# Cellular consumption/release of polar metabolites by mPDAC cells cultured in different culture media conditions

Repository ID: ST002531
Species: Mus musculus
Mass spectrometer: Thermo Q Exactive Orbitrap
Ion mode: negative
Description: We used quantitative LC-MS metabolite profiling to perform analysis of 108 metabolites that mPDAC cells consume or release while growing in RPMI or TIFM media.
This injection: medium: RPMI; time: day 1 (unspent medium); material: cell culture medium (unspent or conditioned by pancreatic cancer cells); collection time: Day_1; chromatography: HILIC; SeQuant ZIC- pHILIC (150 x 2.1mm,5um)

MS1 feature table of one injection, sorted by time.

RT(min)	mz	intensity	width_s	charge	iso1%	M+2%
9.02	685.195	6.5e4	12	-	-	-
9.02	219.047	5.2e4	11	-	-	-
9.02	275.100	4.5e4	10	-	-	-
9.02	137.893	4.4e4	23	-	-	-
9.02	294.398	3.2e4	11	-	-	-
9.02	215.058	2.8e4	6	-	-	-
9.02	78.090	2.7e4	12	-	-	-
9.04	268.803	1.8e5	13	-	-	-
9.04	392.886	1.3e5	12	-	-	-
9.04	266.806	1.1e5	14	-	-	-
9.04	159.463	6.7e4	11	-	-	-
9.04	113.000	6.6e4	6	-	-	-
9.04	104.413	4.3e4	6	-	-	-
9.04	76.960	4.2e4	8	-	-	-
9.04	121.235	3.6e4	12	-	-	-
9.06	152.885	2.2e5	17	-	-	-
9.06	74.962	1.5e5	10	-	-	-
9.06	246.059	1.2e5	17	-	-	-
9.06	136.864	1.2e5	26	-	-	-
9.06	391.888	8.0e4	12	-	-	-
9.06	118.952	7.8e4	20	-	-	-
9.06	155.912	7.7e4	5	-	-	-
9.06	157.038	7.1e4	11	-	-	-
9.06	154.882	6.8e4	20	-	-	-
9.06	335.032	6.1e4	6	-	-	-
9.06	335.905	6.0e4	11	-	-	-
9.06	334.915	5.8e4	11	-	-	-
9.06	224.275	4.6e4	5	-	-	-
9.06	753.652	4.6e4	10	-	-	-
9.06	271.371	4.2e4	7	-	-	-
9.06	411.492	3.9e4	8	-	-	-
9.06	75.796	3.1e4	8	-	-	-
9.08	390.889	1.7e5	11	-	-	-
9.08	132.887	1.6e5	8	-	-	-
9.08	212.937	1.5e5	13	-	-	-
9.08	234.933	1.5e5	8	-	-	-
9.08	96.955	1.3e5	8	-	-	-
9.08	96.946	1.1e5	14	-	-	-
9.08	253.943	7.6e4	8	-	-	-
9.08	212.841	7.3e4	18	-	-	-
9.08	434.896	6.9e4	7	-	-	-
9.08	335.023	6.9e4	7	-	-	-
9.08	236.930	6.7e4	11	-	-	-
9.08	553.810	6.3e4	7	-	-	-
9.08	96.923	6.1e4	18	-	-	-
9.08	95.033	5.7e4	14	-	-	-
9.08	173.083	4.6e4	11	-	-	-
9.08	165.601	4.4e4	34	-	-	-
9.08	72.690	3.3e4	12	-	-	-
9.08	81.552	3.2e4	10	-	-	-
9.08	72.391	3.1e4	16	-	-	-
9.08	85.190	3.0e4	6	-	-	-
9.10	276.934	2.0e5	11	-	-	-
9.10	254.940	1.7e5	8	-	-	-
9.10	150.888	1.7e5	17	-	-	-
9.10	197.959	1.2e5	10	-	-	-
9.10	251.947	1.1e5	7	-	-	-
9.10	270.800	1.0e5	12	-	-	-
9.10	257.926	8.7e4	6	-	-	-
9.10	440.876	8.7e4	6	-	-	-
9.10	159.580	8.0e4	19	-	-	-
9.10	380.908	7.9e4	7	-	-	-
9.10	389.892	6.1e4	10	-	-	-
9.10	312.353	5.4e4	8	-	-	-
9.10	128.692	5.4e4	27	-	-	-
9.10	201.115	5.3e4	17	-	-	-
9.10	174.966	5.2e4	6	-	-	-
9.10	458.886	5.2e4	7	-	-	-
9.10	248.056	5.1e4	12	-	-	-
9.10	152.888	4.9e4	14	-	-	-
9.10	107.594	4.8e4	10	-	-	-
9.10	237.871	3.4e4	16	-	-	-
9.12	134.866	2.1e5	25	-	-	-
9.12	159.521	1.5e5	15	-	-	-
9.12	74.941	1.2e5	11	-	-	-
9.12	316.905	1.0e5	8	-	-	-
9.12	121.034	9.8e4	11	-	-	-
9.12	350.361	8.9e4	20	-	-	-
9.12	145.052	8.4e4	11	-	-	-
9.12	316.083	8.3e4	10	-	-	-
9.12	92.470	7.1e4	23	-	-	-
9.12	294.402	7.0e4	32	-	-	-
9.12	85.251	5.1e4	20	-	-	-
9.12	271.320	4.7e4	21	-	-	-
9.12	179.924	4.4e4	13	-	-	-
9.14	197.527	5.3e4	30	-	-	-
9.14	97.521	4.5e4	34	-	-	-
9.14	199.956	4.1e4	16	-	-	-
9.16	119.987	1.8e5	15	-	-	-
9.16	98.993	6.7e4	10	-	-	-
9.16	144.137	4.7e4	30	-	-	-
9.16	115.603	4.3e4	53	-	-	-
9.16	71.795	4.1e4	27	-	-	-
9.16	141.648	4.0e4	7	-	-	-
9.18	162.840	1.3e5	15	-	-	-
9.18	160.843	1.3e5	14	-	-	-
9.18	121.984	1.0e5	17	-	-	-
9.18	115.004	6.8e4	24	-	-	-
9.18	541.271	6.3e4	12	-	-	-
9.18	221.007	6.3e4	25	-	-	-
